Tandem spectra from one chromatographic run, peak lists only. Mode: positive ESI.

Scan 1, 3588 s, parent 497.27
mz_array: [441.1085,440.3057,384.2292]
intensity_array: [0.30,1.00,0.05]

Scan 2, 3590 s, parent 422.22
mz_array: [394.7826,367.2340,366.3709,352.3122,347.3929,320.2126,155.1342,153.0387,152.1155,139.1010,138.1682,137.0830,125.1466,123.0587]
intensity_array: [0.42,0.55,1.00,0.37,0.52,0.69,0.47,0.36,0.34,0.45,0.39,0.36,0.40,0.69]

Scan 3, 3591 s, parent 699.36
mz_array: [682.2577,680.5826,568.5043,425.4939,341.9991,341.1201,339.9993,323.3973,307.7409,209.2207]
intensity_array: [1.00,0.07,0.02,0.03,0.08,0.04,0.10,0.63,0.04,0.03]

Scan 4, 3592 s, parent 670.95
mz_array: [654.4599,653.6401,652.6287,638.4538,635.5229,615.5768,614.5604,611.6088,523.5995,312.3495,311.3586,285.3300,284.3335,283.3351]
intensity_array: [0.38,1.00,0.99,0.12,0.14,0.14,0.56,0.17,0.25,0.32,0.15,0.21,0.32,0.16]

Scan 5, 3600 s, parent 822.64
mz_array: [763.6478,762.6564,681.6439,184.0819]
intensity_array: [0.13,0.06,1.00,0.54]

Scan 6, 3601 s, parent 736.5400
mz_array: [676.6306,607.3898,294.3139,266.2832,227.1990,186.0771,185.0762,184.0727]
intensity_array: [0.02,0.02,0.18,0.68,0.02,0.10,0.23,1.00]

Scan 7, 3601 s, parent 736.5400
mz_array: [719.7690,718.6982,717.7515,701.7399,676.6725,675.7930,663.4154,595.6733,551.5446,294.2577,266.3035,186.1076,185.0211,184.0707]
intensity_array: [0.16,0.24,0.09,0.10,0.13,0.11,0.73,0.18,0.13,0.34,1.00,0.11,0.23,0.91]

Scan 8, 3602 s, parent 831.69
mz_array: [813.7620,773.8229,772.7404,690.6566,646.6635,471.3866,470.3412,445.3321,444.3688,362.3172,361.3446,184.0660]
intensity_array: [0.32,0.02,0.02,0.02,0.08,0.18,0.17,0.06,0.05,0.02,0.03,1.00]

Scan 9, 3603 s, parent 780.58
mz_array: [762.7025,761.6907,639.6474,418.3917,417.4140,394.3330,393.3292,392.3106,391.3417,390.3857,388.4250,387.4521,364.3487,292.3287]
intensity_array: [0.22,0.02,0.16,0.07,0.05,0.08,0.17,0.18,0.35,1.00,0.06,0.04,0.09,0.02]

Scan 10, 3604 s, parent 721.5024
mz_array: [704.7821,703.8008,674.8823,606.7046,583.5663,580.6780,572.0146,432.7673,407.3425,285.2602,282.2777,197.0868,185.1763,184.0496]
intensity_array: [0.12,0.15,0.03,0.03,0.04,0.29,0.02,0.06,0.04,0.05,0.03,0.02,0.14,1.00]

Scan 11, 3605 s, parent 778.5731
mz_array: [760.6440,637.6146,420.3614,392.9231,392.3166,387.3268,184.0412]
intensity_array: [0.16,0.04,0.02,0.03,1.00,0.31,0.03]

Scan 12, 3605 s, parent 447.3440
mz_array: [429.3999,307.1875,289.0694,148.9899,141.1281,99.1204,85.1193]
intensity_array: [0.04,0.33,1.00,0.05,0.79,0.18,0.24]

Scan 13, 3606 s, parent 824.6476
mz_array: [807.3103,765.5602,683.6409,682.7068,455.5330,454.5182,184.0489]
intensity_array: [0.03,0.06,0.18,0.02,0.07,0.14,1.00]

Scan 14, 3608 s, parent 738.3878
mz_array: [705.5445,552.6784,364.3910,361.2733,311.2928,295.3183,294.3150,268.2901,267.2862,266.2831,184.0729,143.0071,135.8894,91.9997]
intensity_array: [0.06,0.07,0.06,0.09,0.46,0.11,0.22,0.13,0.96,1.00,0.32,0.07,0.07,0.07]

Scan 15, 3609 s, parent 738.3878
mz_array: [721.7148,720.7358,719.8389,703.6361,695.6102,665.5200,664.6642,482.5081,378.3948,361.3983,311.3566,294.3559,267.2956,266.2650]
intensity_array: [0.26,0.92,0.27,0.23,0.36,0.21,0.25,0.49,1.00,0.30,0.62,0.34,0.66,0.69]

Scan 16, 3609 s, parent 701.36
mz_array: [684.4393,683.6862,682.4396,645.5976,643.6875,641.6785,584.8360,343.0126,341.8998,340.0543,325.3658,324.3712,306.3522,305.3219]
intensity_array: [1.00,0.49,0.06,0.11,0.03,0.19,0.04,0.09,0.19,0.03,0.43,0.38,0.04,0.06]

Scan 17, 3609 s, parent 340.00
mz_array: [340.0036,276.0418,263.0094,230.0195,218.9843,216.9886,196.9825,168.9872,130.9909,124.0221,121.0186,105.0240,104.0159,91.0080]
intensity_array: [1.00,0.23,0.02,0.01,0.03,0.02,0.05,0.01,0.15,0.01,0.02,0.01,0.02,0.01]

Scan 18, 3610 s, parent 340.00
mz_array: [322.2229,284.2650,276.1344,265.2755,263.0919,247.2784,218.9891,197.0551,152.0988,135.0352,131.0683,124.0543,109.0539,104.1206]
intensity_array: [0.21,0.04,1.00,0.16,0.15,0.04,0.11,0.04,0.04,0.06,0.07,0.08,0.06,0.11]

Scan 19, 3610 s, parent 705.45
mz_array: [646.8817,621.9750,397.7102,393.2759,255.9378,241.0785,186.0772,185.0762,184.0725,171.0628,135.0619,109.1002,90.0266]
intensity_array: [0.03,0.03,0.03,0.03,0.03,0.03,0.04,0.12,1.00,0.04,0.04,0.04,0.03]

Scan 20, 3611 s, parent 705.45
mz_array: [688.8065,687.7620,686.6938,673.7874,669.8564,649.7303,648.9498,647.7124,645.7499,617.8343,564.6490,393.3756,185.1609,184.0417]
intensity_array: [0.12,1.00,0.27,0.08,0.11,0.11,0.12,0.16,0.11,0.07,0.18,0.18,0.10,0.36]

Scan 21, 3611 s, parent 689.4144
mz_array: [633.4382,632.4364,577.3782,576.3556,535.2672,521.3149,507.6684,452.3142,251.1233,184.0732,156.9204,123.1170,111.1161,97.1014]
intensity_array: [1.00,0.08,0.97,0.08,0.05,0.43,0.04,0.05,0.05,0.13,0.04,0.04,0.05,0.05]

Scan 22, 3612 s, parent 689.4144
mz_array: [672.6704,671.7426,670.7537,653.7882,633.5240,632.7007,631.9016,629.6569,577.4977]
intensity_array: [0.03,0.27,0.06,0.02,1.00,0.04,0.02,0.05,0.09]

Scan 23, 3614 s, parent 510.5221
mz_array: [493.4550,492.5409,475.4906,454.2903,397.4030,368.4059,367.3448,326.2984,325.3570,311.2531,283.2857]
intensity_array: [1.00,0.35,0.08,0.04,0.04,0.02,0.04,0.05,0.03,0.03,0.02]

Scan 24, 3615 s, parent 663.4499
mz_array: [607.3888,551.3266,495.2636,439.2014]
intensity_array: [0.21,0.75,1.00,0.14]

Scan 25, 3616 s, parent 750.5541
mz_array: [732.7609,707.6738,707.0573,664.3422,663.5103,609.6661,607.5042,565.5420,390.4355,387.2039,364.3660,340.0585,185.1060,184.0109]
intensity_array: [0.50,0.18,0.21,0.16,0.99,0.21,0.21,0.13,1.00,0.30,0.71,0.19,0.25,0.53]

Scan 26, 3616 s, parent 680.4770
mz_array: [663.6812,662.6938,660.7515,645.7036,644.5823,636.8242,624.7378,617.9765,607.6794,537.6105,427.4344,340.1795,311.3478,241.1690]
intensity_array: [1.00,0.29,0.03,0.04,0.03,0.05,0.06,0.03,0.03,0.06,0.02,0.08,0.72,0.04]

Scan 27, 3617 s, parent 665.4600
mz_array: [610.1817,609.4688,608.7031,553.3755,552.4184]
intensity_array: [0.02,1.00,0.32,0.13,0.06]

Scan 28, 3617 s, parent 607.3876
mz_array: [551.3270,495.2639,439.2016,383.1393]
intensity_array: [0.20,1.00,0.35,0.05]

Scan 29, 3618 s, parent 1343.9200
mz_array: [1325.8651,1297.6273,1285.1266,1214.0492,998.7092,959.2474,835.8658,806.8455,776.7874,760.6327,735.8221,597.3958,584.8813,309.1791]
intensity_array: [0.21,0.17,0.16,0.23,0.12,0.09,0.16,0.09,0.19,1.00,0.12,0.10,0.13,0.08]

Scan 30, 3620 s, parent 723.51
mz_array: [706.4785,705.6076,704.7421,667.5279,665.5945,664.5012,663.5146,611.4978,608.5306,373.0746,372.0568,370.9749,185.0648,184.0169]
intensity_array: [0.34,0.41,0.14,1.00,0.06,0.63,0.08,0.09,0.06,0.17,0.09,0.11,0.11,0.16]

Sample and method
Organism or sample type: Homo sapiens
Instrument: LTQ Orbitrap Velos
Time: 48 h
Treatment: mock infection
Extract: MPLEx chloroform phase (lipids)
Method: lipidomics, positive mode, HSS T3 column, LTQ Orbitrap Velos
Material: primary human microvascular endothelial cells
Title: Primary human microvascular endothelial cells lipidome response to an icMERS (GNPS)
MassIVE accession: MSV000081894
